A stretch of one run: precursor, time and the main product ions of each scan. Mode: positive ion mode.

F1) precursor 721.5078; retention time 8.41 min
# DOMINANT [>30%]
721.5073
# INTERMEDIATE [5-30%]
184.0732, 719.4360
# MINOR [<5%]
339.2699, 480.2108, 520.2628

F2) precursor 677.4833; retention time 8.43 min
# DOMINANT [>30%]
677.4805
# INTERMEDIATE [5-30%]
536.5403, 537.4936, 537.5405, 538.4944
# MINOR [<5%]
109.1009, 184.0722, 264.2734, 510.4831, 674.4391, 675.4384

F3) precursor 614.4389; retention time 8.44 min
# DOMINANT [>30%]
614.4366
# INTERMEDIATE [5-30%]
121.1040, 133.0856, 283.2629, 311.2964, 370.2434, 388.2517, 594.4589, 595.4588, 612.4534
# MINOR [<5%]
137.0583

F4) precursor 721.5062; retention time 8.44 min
# DOMINANT [>30%]
721.5110
# INTERMEDIATE [5-30%]
175.1457, 184.0739, 464.2857, 719.4210
# MINOR [<5%]
719.1788

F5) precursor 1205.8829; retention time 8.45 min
# DOMINANT [>30%]
1205.8877
# INTERMEDIATE [5-30%]
283.2635, 311.2900, 810.6063

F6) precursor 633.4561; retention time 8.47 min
# DOMINANT [>30%]
633.4542
# MINOR [<5%]
267.2296, 311.2986, 348.2593, 614.4832, 631.4174, 631.5805

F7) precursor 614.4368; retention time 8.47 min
# DOMINANT [>30%]
614.4365
# INTERMEDIATE [5-30%]
133.0867, 283.2647, 284.2714, 311.2952, 595.4565, 612.4310
# MINOR [<5%]
89.0602, 123.0838, 356.2231, 479.3138

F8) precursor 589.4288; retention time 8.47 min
# DOMINANT [>30%]
411.3636, 589.4290
# INTERMEDIATE [5-30%]
334.2406, 348.2565, 366.2665, 412.3682, 587.5466
# MINOR [<5%]
124.0069, 252.2621, 256.2636, 352.2490, 367.2755, 393.2105, 429.3792, 558.0110, 587.4117

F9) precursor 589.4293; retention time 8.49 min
# DOMINANT [>30%]
589.4282
# INTERMEDIATE [5-30%]
348.2570, 411.3600, 587.5459
# MINOR [<5%]
123.1161, 124.0057, 299.1833, 311.2932, 312.2935, 334.2401, 349.2621, 352.2480, 366.2659, 393.3524, 412.3640, 558.0168, 572.4713, 586.0473

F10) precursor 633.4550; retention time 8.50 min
# DOMINANT [>30%]
633.4539
# MINOR [<5%]
311.2966, 348.2618, 615.4787, 630.3917, 631.4291

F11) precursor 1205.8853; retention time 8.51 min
# DOMINANT [>30%]
1205.8888
# INTERMEDIATE [5-30%]
1205.8011

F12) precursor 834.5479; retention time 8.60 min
# DOMINANT [>30%]
184.0726, 283.0193, 574.5167, 575.5205, 834.5458
# INTERMEDIATE [5-30%]
284.0254, 348.2878, 552.5351, 572.4995, 573.5021, 592.5354, 832.5267
# MINOR [<5%]
185.0779, 285.0281, 362.3057, 576.5188, 593.5424, 654.4940

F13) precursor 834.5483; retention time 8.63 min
# DOMINANT [>30%]
184.0731, 283.0179, 574.5192, 575.5185, 834.5489
# INTERMEDIATE [5-30%]
185.0776, 348.2892, 552.5358, 572.5005, 573.5090, 592.5295, 832.5254
# MINOR [<5%]
146.9815, 203.0612, 284.0201, 553.5376, 576.5256, 832.7072

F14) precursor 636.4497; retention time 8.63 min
# DOMINANT [>30%]
634.4446, 636.4502
# INTERMEDIATE [5-30%]
283.2654, 311.2983, 633.0660, 633.3975, 633.4586

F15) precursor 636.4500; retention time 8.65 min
# DOMINANT [>30%]
634.4443, 636.4489
# INTERMEDIATE [5-30%]
283.2620, 311.3015, 349.2645, 633.4426
# MINOR [<5%]
226.9524

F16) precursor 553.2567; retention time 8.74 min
# DOMINANT [>30%]
550.6296, 551.6301, 553.2567
# INTERMEDIATE [5-30%]
419.1823
# MINOR [<5%]
107.0860, 283.2647, 298.3476, 551.3224

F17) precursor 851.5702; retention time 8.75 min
# DOMINANT [>30%]
851.5698
# INTERMEDIATE [5-30%]
286.9883
# MINOR [<5%]
184.0733, 216.9229, 305.0002, 408.2371, 553.2684, 670.6049, 671.6044, 794.6044, 848.5278, 849.5128, 849.5955

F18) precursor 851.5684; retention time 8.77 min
# DOMINANT [>30%]
851.5686
# INTERMEDIATE [5-30%]
184.0738, 286.9899
# MINOR [<5%]
133.0832, 177.1120, 408.2223, 671.6199, 722.4648, 780.5011, 782.4966, 794.6068, 849.5170, 849.5787, 849.6575

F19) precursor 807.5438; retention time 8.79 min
# DOMINANT [>30%]
184.0731, 550.5187, 552.5344, 807.5426
# INTERMEDIATE [5-30%]
146.9825, 326.3072, 551.5237, 553.5405, 627.5297, 751.5220
# MINOR [<5%]
185.0759, 283.0188, 308.2935, 534.5226, 605.5500, 628.5378, 752.5231, 804.4973

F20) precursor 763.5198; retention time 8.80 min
# DOMINANT [>30%]
184.0735, 763.5168
# INTERMEDIATE [5-30%]
464.2802, 465.2878, 466.2988, 760.4855, 760.9874
# MINOR [<5%]
126.0233, 185.0769, 208.0641, 229.1595, 323.2736, 339.2689, 467.2996, 760.6104, 761.4873, 761.5947, 761.9813

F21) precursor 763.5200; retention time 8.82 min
# DOMINANT [>30%]
184.0734, 763.5183
# INTERMEDIATE [5-30%]
339.2703, 464.2835, 466.2948
# MINOR [<5%]
126.0212, 185.0802, 200.9502, 215.1767, 465.2849, 467.2974, 480.2779, 760.4857, 760.5884, 760.9936, 761.4856, 761.6022, 761.9796

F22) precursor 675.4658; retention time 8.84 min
# DOMINANT [>30%]
675.4653
# INTERMEDIATE [5-30%]
536.5395, 537.4889, 537.5429, 672.4338, 672.9380, 673.4385
# MINOR [<5%]
109.0982, 264.2685, 266.2534, 313.2761, 488.4835, 506.4902, 518.5439, 538.4902, 538.5499, 672.5208, 673.9311

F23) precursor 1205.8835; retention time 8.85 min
# DOMINANT [>30%]
1205.8804
# MINOR [<5%]
283.2681, 284.2637, 311.2991, 312.2929, 798.5891

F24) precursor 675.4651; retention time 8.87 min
# DOMINANT [>30%]
536.5397, 675.4661
# INTERMEDIATE [5-30%]
537.4887, 537.5435, 672.4301, 672.9329, 673.4413
# MINOR [<5%]
81.0704, 95.0878, 109.1015, 264.2663, 283.2612, 313.2878, 488.4833, 506.4901, 538.4912, 538.5543, 673.9362

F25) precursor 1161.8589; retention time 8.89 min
# DOMINANT [>30%]
1161.8582
# MINOR [<5%]
200.9467

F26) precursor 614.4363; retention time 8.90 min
# DOMINANT [>30%]
614.4357
# INTERMEDIATE [5-30%]
283.2670, 311.2981, 388.2513, 612.4127, 612.4638, 612.9044
# MINOR [<5%]
203.0137, 264.2293, 284.2666, 312.2972, 370.2381, 374.2384, 594.4466

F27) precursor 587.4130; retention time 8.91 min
# DOMINANT [>30%]
587.4125
# INTERMEDIATE [5-30%]
348.2563
# MINOR [<5%]
124.0061, 137.0939, 200.9514, 283.2632, 311.2925, 334.2432, 352.2544, 366.2675, 367.2744, 411.3653, 558.0173, 572.4718, 584.3809, 584.4962, 584.8825, 585.3853

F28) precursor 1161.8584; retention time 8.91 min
# DOMINANT [>30%]
1161.8541
# MINOR [<5%]
184.0721, 284.2717, 311.2943, 810.5927, 1158.7205

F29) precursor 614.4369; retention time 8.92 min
# DOMINANT [>30%]
614.4361
# INTERMEDIATE [5-30%]
311.2922, 594.4507
# MINOR [<5%]
123.0464, 216.9261, 235.1291, 253.1153, 283.2604, 285.2675, 356.2212, 370.2391, 374.2286, 388.2446, 514.5032, 612.4087, 612.4685, 612.9210

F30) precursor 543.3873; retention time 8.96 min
# DOMINANT [>30%]
543.3868
# INTERMEDIATE [5-30%]
540.3556, 540.8579, 541.3577
# MINOR [<5%]
142.0264, 200.9505, 209.0790, 216.9232, 237.1112, 287.1496, 311.2986, 339.2173

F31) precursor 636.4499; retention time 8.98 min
# DOMINANT [>30%]
636.4493
# INTERMEDIATE [5-30%]
283.2620, 311.2932, 633.4402, 634.4449
# MINOR [<5%]
181.0852, 209.0734, 284.2742, 634.5421

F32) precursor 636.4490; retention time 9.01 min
# DOMINANT [>30%]
636.4503
# INTERMEDIATE [5-30%]
283.2653, 311.2941, 634.4462
# MINOR [<5%]
284.2683, 312.3024, 538.5183, 633.3986, 633.4489

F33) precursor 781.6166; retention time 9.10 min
# DOMINANT [>30%]
184.0736, 486.2629, 522.5264, 781.6155
# INTERMEDIATE [5-30%]
146.9819, 148.0038, 502.2595, 504.2771, 523.4678, 523.5258, 659.5038, 722.4711, 778.5275
# MINOR [<5%]
109.1010, 487.2602, 505.2871, 723.5161, 724.4926

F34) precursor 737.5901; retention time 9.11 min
# DOMINANT [>30%]
737.5894
# INTERMEDIATE [5-30%]
184.0734, 215.1812, 309.2594, 337.2518, 355.2628, 356.2674, 480.2803, 735.4664
# MINOR [<5%]
149.1358, 164.0094, 338.2550, 462.2652, 464.2768, 575.5142, 598.4882, 734.4605, 735.5062

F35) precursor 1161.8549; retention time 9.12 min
# DOMINANT [>30%]
1161.8569
# MINOR [<5%]
184.0739, 283.2592, 284.2661, 311.2982, 312.2879, 722.4689, 810.5936, 1160.3173

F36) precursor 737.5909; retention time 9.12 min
# DOMINANT [>30%]
737.5905
# INTERMEDIATE [5-30%]
184.0724, 309.2555, 355.2612, 480.2772, 481.2858, 734.5016
# MINOR [<5%]
120.9673, 164.0127, 245.1603, 310.2627, 319.2405, 337.2581, 462.2675, 464.2855, 482.2749, 575.4976, 735.4794

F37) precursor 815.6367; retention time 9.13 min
# DOMINANT [>30%]
184.0729, 552.5343
# INTERMEDIATE [5-30%]
185.0759, 553.5372
# MINOR [<5%]
86.0956, 207.9979, 326.3071, 554.5457, 633.5817, 815.6306

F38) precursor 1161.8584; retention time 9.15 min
# DOMINANT [>30%]
1161.8575
# MINOR [<5%]
283.2653, 284.2646, 311.2957, 312.3160, 723.4758, 810.6185, 811.6138, 1158.8875

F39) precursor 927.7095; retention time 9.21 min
# DOMINANT [>30%]
927.7086
# INTERMEDIATE [5-30%]
810.5955
# MINOR [<5%]
146.9804, 298.2784, 587.5485, 627.5483, 722.4687, 806.5012, 808.4935, 812.5981, 858.1325, 870.5466, 925.5516, 925.6650

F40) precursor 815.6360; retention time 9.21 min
# DOMINANT [>30%]
184.0731
# INTERMEDIATE [5-30%]
552.5361, 553.5403, 633.5817
# MINOR [<5%]
185.0753, 207.9987, 326.3095, 554.5427, 634.5792, 815.6324

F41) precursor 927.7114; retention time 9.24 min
# DOMINANT [>30%]
927.7106
# INTERMEDIATE [5-30%]
722.4666
# MINOR [<5%]
146.9819, 605.5384, 752.5153, 806.5025, 808.5058, 868.5436, 870.5491, 871.5550, 924.5959

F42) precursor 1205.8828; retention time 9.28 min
# DOMINANT [>30%]
1205.8831
# MINOR [<5%]
283.2651, 284.2675, 311.2958, 312.2990, 537.4833, 622.0320, 810.6021, 811.6124

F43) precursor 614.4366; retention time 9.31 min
# DOMINANT [>30%]
614.4370
# INTERMEDIATE [5-30%]
283.2648
# MINOR [<5%]
115.0849, 123.0394, 149.1302, 284.2650, 311.2932, 312.2977, 370.2395, 388.2534, 425.3382, 427.3560, 514.5013, 594.4495, 594.5852, 595.4553, 611.5494, 611.5825

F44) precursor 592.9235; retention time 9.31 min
# DOMINANT [>30%]
124.0064, 334.2410, 348.2596, 352.2514, 366.2638, 592.9255
# INTERMEDIATE [5-30%]
95.0837, 109.1017, 283.2624, 311.2960, 335.2408, 349.2574, 353.2539, 572.4686, 589.4366, 589.5648, 590.4348, 591.4149

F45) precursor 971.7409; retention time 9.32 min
# DOMINANT [>30%]
971.7379
# INTERMEDIATE [5-30%]
722.4752, 723.4713, 967.6597, 968.6572, 969.6645
# MINOR [<5%]
311.2927, 353.1975, 968.5896

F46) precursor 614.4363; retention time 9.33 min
# DOMINANT [>30%]
614.4358
# MINOR [<5%]
115.0862, 123.0418, 181.0846, 278.2510, 283.2654, 284.2635, 311.2923, 352.2937, 353.2083, 356.2181, 370.2511, 388.2498, 425.3411, 594.4481, 611.5383, 612.4551

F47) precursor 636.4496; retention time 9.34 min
# DOMINANT [>30%]
636.4491
# INTERMEDIATE [5-30%]
283.2645, 311.2972, 634.4459
# MINOR [<5%]
282.2767, 284.2661, 312.3047, 633.4545, 633.5836, 634.5261

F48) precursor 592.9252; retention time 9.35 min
# DOMINANT [>30%]
334.2390, 348.2587, 366.2674, 589.5527, 592.9251
# INTERMEDIATE [5-30%]
124.0058, 256.2629, 264.2681, 266.2828, 283.2654, 311.2957, 335.2468, 349.2592, 352.2559, 353.2545, 367.2733, 573.4755, 591.3992

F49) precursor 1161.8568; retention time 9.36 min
# DOMINANT [>30%]
1161.8557
# MINOR [<5%]
283.2615, 284.2649, 311.2955, 312.2979, 313.3046, 810.5907, 1157.8865, 1158.8915

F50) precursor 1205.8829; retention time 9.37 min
# DOMINANT [>30%]
1205.8821
# MINOR [<5%]
283.2588, 284.2655, 311.2922, 312.3015, 1201.9249

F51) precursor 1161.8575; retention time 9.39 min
# DOMINANT [>30%]
1161.8572
# MINOR [<5%]
184.0759, 283.2643, 311.2944, 312.2972, 810.6006, 1157.9165, 1158.9093

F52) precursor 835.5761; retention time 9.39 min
# DOMINANT [>30%]
184.0731, 835.5755
# INTERMEDIATE [5-30%]
833.6445
# MINOR [<5%]
146.9823, 185.0774, 283.0169, 348.2884, 574.5162, 578.5473, 631.5843, 653.5371, 722.4653, 777.5452, 780.4753, 832.5423, 832.6902, 833.5573, 834.0701

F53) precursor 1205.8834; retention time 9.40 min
# DOMINANT [>30%]
1205.8844
# MINOR [<5%]
184.0781, 215.1416, 283.2645, 284.2648, 311.2939, 537.4913, 810.5891, 811.5942, 1202.9227, 1203.8174

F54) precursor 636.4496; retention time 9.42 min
# DOMINANT [>30%]
636.4493
# INTERMEDIATE [5-30%]
283.2632, 311.2973, 634.4429
# MINOR [<5%]
284.2671, 312.2968, 447.3276, 633.3821, 633.4583, 633.5369, 633.5854, 634.3818

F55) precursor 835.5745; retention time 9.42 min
# DOMINANT [>30%]
184.0733, 835.5760
# INTERMEDIATE [5-30%]
833.6445
# MINOR [<5%]
146.9807, 185.0792, 207.9975, 283.0155, 387.2903, 572.5115, 574.5168, 631.5624, 653.5488, 722.4745, 777.5426, 832.5204, 832.6903, 833.5556, 834.0637

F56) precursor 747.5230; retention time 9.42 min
# DOMINANT [>30%]
747.5228
# INTERMEDIATE [5-30%]
184.0731, 744.8422, 745.1764
# MINOR [<5%]
148.0028, 185.0759, 312.2968, 339.2701, 464.2823, 465.2825, 486.2664, 504.2748, 605.5551, 606.5434, 745.5114, 745.8488

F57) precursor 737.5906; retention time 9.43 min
# DOMINANT [>30%]
737.5923
# INTERMEDIATE [5-30%]
184.0725, 309.2581, 355.2624, 480.2768
# MINOR [<5%]
164.0088, 310.2589, 311.2929, 337.2568, 339.2700, 356.2726, 481.2851, 549.4891, 734.4881, 734.5978, 735.4515, 735.4886, 735.5990

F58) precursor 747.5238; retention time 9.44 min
# DOMINANT [>30%]
747.5228
# INTERMEDIATE [5-30%]
184.0725, 745.1732, 745.5098
# MINOR [<5%]
126.0220, 148.0044, 185.0763, 464.2812, 486.2623, 504.2711, 605.5784, 744.8447, 745.8419

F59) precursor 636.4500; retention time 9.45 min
# DOMINANT [>30%]
636.4490
# INTERMEDIATE [5-30%]
283.2615, 311.2942, 634.4450
# MINOR [<5%]
97.0983, 109.0651, 284.2678, 329.1685, 447.3263, 633.3867, 633.4537, 633.5826

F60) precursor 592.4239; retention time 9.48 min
# DOMINANT [>30%]
348.2577, 592.4218
# INTERMEDIATE [5-30%]
124.0064, 266.2850, 283.2635, 311.2931, 334.2406, 349.2577, 352.2513, 366.2646, 572.4688, 589.4150, 589.4464, 589.5577
# MINOR [<5%]
336.2465, 350.2621, 367.2738, 590.4283

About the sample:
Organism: Homo sapiens
Instrument: maXis
Study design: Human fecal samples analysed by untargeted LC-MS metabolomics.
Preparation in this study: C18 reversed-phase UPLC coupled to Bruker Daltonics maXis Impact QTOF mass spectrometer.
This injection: method: C18 reversed-phase UPLC, Bruker maXis Impact QTOF; material: feces
Project: ONR - Human- QTOF
Repository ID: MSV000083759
